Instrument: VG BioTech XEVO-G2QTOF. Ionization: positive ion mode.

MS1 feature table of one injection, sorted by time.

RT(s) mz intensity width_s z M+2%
731 347.182 1.3e2 6 - -
733 349.175 3.7e2 23 - -
733 138.998 2.1e2 8 - -
733 379.149 1.4e2 4 - -
734 182.190 2.5e2 13 - -
734 279.095 2.1e2 6 - -
734 331.152 1.4e2 13 - -
735 233.077 2.5e2 19 - -
735 90.506 1.6e2 6 - -
735 139.963 1.6e2 10 - -
735 171.156 1.3e2 6 - -
735 231.100 2.9e2 8 - -
735 367.185 2.5e2 13 - -
735 129.067 1.3e2 13 - -
736 275.127 1.2e2 5 - -
736 275.994 1.2e2 10 - -
736 140.993 1.1e2 20 - -
736 212.016 1.1e2 8 - -
737 234.966 3.2e2 8 - -
737 207.158 2.3e2 19 - -
737 149.024 2.2e2 5 - -
737 381.167 1.6e2 6 - -
737 140.108 1.1e2 7 - -
737 158.120 1.8e2 3 - -
737 129.110 1.5e2 9 - -
737 182.961 1.3e2 7 - -
738 242.285 2.9e2 5 - -
738 240.156 2.4e2 7 - -
738 97.967 1.4e2 11 - -
738 721.483 1.3e2 7 - -
738 100.077 1.3e2 7 - -
740 353.210 1.9e2 6 - -
740 275.121 1.7e2 4 - -
740 143.121 1.4e2 7 - -
741 184.134 2.3e2 6 - -
741 124.089 2.2e2 5 - -
741 227.180 1.2e2 8 - -
742 351.193 2.7e2 13 - -
742 109.022 2.0e2 8 - -
742 429.245 1.7e2 9 - -
742 347.189 1.4e2 11 - -
742 336.197 1.3e2 5 - -
742 391.277 1.2e2 7 - -
742 159.965 1.2e2 6 - -
742 202.181 3.4e2 7 - -
742 765.515 1.7e2 5 - -
742 350.182 1.5e2 16 - -
743 236.967 1.9e2 4 - -
743 321.138 1.8e2 13 - -
744 335.199 3.0e2 8 - -
744 154.989 1.5e2 10 - -
744 363.155 2.4e2 9 - -
745 200.994 2.8e2 11 - -
745 181.989 2.3e2 11 - -
745 242.280 1.5e2 6 - -
745 235.184 1.7e2 4 - -
745 391.283 1.5e2 5 - -
745 525.223 1.3e2 8 - -
746 143.126 2.7e2 14 - -
746 170.095 1.9e2 15 - -
748 251.187 1.4e2 24 - -
748 338.344 1.3e2 5 - -
748 212.127 1.1e2 16 - -
749 184.138 1.5e2 9 - -
749 140.106 1.2e2 6 - -
749 90.504 1.1e2 12 - -
750 170.986 1.6e2 15 - -
750 347.183 1.3e2 8 - -
750 538.165 1.3e2 8 - -
750 335.195 3.9e2 14 - -
750 365.169 2.8e2 8 - -
750 349.170 2.6e2 9 - -
750 525.240 1.1e2 14 - -
751 225.174 3.5e2 7 - -
751 227.182 1.9e2 8 - -
751 182.185 1.8e2 9 - -
751 381.168 1.7e2 3 - -
752 277.105 1.5e2 5 - -
752 282.916 1.4e2 11 - -
752 207.161 2.6e2 14 - -
752 287.891 2.1e2 4 - -
752 429.237 1.5e2 9 - -
752 494.815 1.5e2 8 - -
753 365.163 3.1e2 6 - -
753 200.161 2.8e2 10 - -
753 517.309 1.2e2 7 - -
753 158.152 1.1e2 15 - -
754 138.995 3.4e2 6 - -
754 235.182 1.8e2 10 - -
754 184.983 3.7e2 8 - -
754 254.151 2.0e2 7 - -
754 247.115 1.4e2 8 - -
754 337.211 1.3e2 7 - -
754 102.090 1.3e2 15 - -
756 182.192 2.9e2 10 - -
756 103.132 2.2e2 8 - -
756 142.961 1.7e2 4 - -
756 115.087 1.4e2 12 - -
756 97.969 1.2e2 9 - -
756 391.288 1.1e2 7 - -
757 200.165 3.2e2 20 - -
757 202.182 3.0e2 20 - -
757 233.078 1.8e2 8 - -
757 90.008 1.1e2 6 - -
758 184.134 2.9e2 12 - -
758 202.178 2.4e2 8 - -
758 287.898 1.2e2 7 - -
759 236.139 1.8e2 9 - -
759 441.265 1.1e2 9 - -
760 367.188 2.6e2 7 - -
760 184.129 2.0e2 8 - -
760 181.988 1.5e2 7 - -
760 129.065 1.2e2 13 - -
761 200.998 2.3e2 15 - -
761 207.157 2.0e2 8 - -
761 140.106 1.3e2 4 - -
762 363.158 1.9e2 7 - -
762 237.148 1.2e2 5 - -
762 187.129 1.5e2 5 - -
762 98.513 1.3e2 6 - -
764 171.153 2.4e2 9 - -
764 494.815 2.0e2 4 - -
764 122.924 1.6e2 5 - -
764 233.084 1.3e2 7 - -
765 70.066 2.3e2 4 - -
765 198.149 2.0e2 6 - -
765 381.171 1.2e2 6 - -
766 286.907 2.0e2 8 - -
768 89.007 1.8e2 4 - -
769 92.005 3.0e2 6 - -
769 201.970 2.7e2 7 - -
769 108.022 2.3e2 5 - -
769 132.035 1.8e2 5 - -
769 341.900 1.5e2 5 - -
770 106.087 2.4e2 3 - -
770 236.957 1.8e2 4 - -
772 199.030 1.9e2 4 - -
772 108.961 1.8e2 4 - -
772 169.086 1.3e2 5 - -
772 153.991 1.2e2 4 - -
772 241.889 1.1e2 7 - -
772 180.000 1.1e2 4 - -
772 141.956 3.6e2 5 - -
772 140.952 3.5e2 5 - -
772 170.964 1.1e2 5 - -
773 153.010 1.9e2 2 - -
773 151.979 1.6e2 7 - -
773 131.536 1.4e2 2 - -
773 143.038 3.7e2 2 - -
773 181.980 1.6e2 4 - -
773 166.955 1.4e2 2 - -
773 184.963 1.3e2 5 - -
774 242.981 3.1e2 2 - -
774 137.966 1.9e2 1 - -
774 168.990 1.4e2 2 - -
774 166.984 1.7e2 3 - -
774 147.932 1.5e2 3 - -
774 144.978 2.6e2 3 - -
774 98.985 1.1e2 4 - -
774 215.891 1.8e2 1 - -
774 250.917 1.1e2 2 - -
775 160.982 2.5e2 3 2 -
775 243.884 2.3e2 4 - -
775 112.521 2.0e2 4 - -
775 181.974 1.4e2 7 - -
775 353.834 2.3e2 2 - -
775 188.958 2.1e2 1 - -
775 286.913 1.8e2 7 - -
775 285.911 1.4e2 2 - -
775 355.839 1.3e2 2 - -
775 341.807 3.2e2 2 - -
775 258.889 2.7e2 1 - -
775 258.916 2.6e2 1 - -
775 147.929 2.3e2 6 - -
775 243.891 1.4e2 2 - -
775 237.909 1.3e2 1 - -
775 183.959 1.2e2 2 - -
775 354.834 2.6e2 2 - -
775 249.910 2.4e2 3 - -
775 253.909 2.2e2 2 - -
775 356.843 1.8e2 2 - -
775 201.975 1.2e2 4 - -
776 124.958 1.9e2 6 - -
776 125.963 1.6e2 4 - -
776 199.974 1.5e2 2 - -
776 281.916 1.3e2 2 - -
776 159.980 1.2e2 2 - -
776 128.946 3.0e2 2 - -
776 193.007 2.0e2 1 - -
776 213.888 1.6e2 2 - -
776 354.855 1.4e2 2 - -
776 188.961 1.6e2 2 - -
776 196.992 1.5e2 2 - -
776 239.888 1.5e2 2 - -
776 102.008 1.1e2 2 - -
776 255.920 1.8e2 3 - -
776 167.976 1.2e2 2 - -
777 166.988 2.2e2 5 - -
777 242.889 2.0e2 4 - -
777 113.015 1.8e2 3 - -
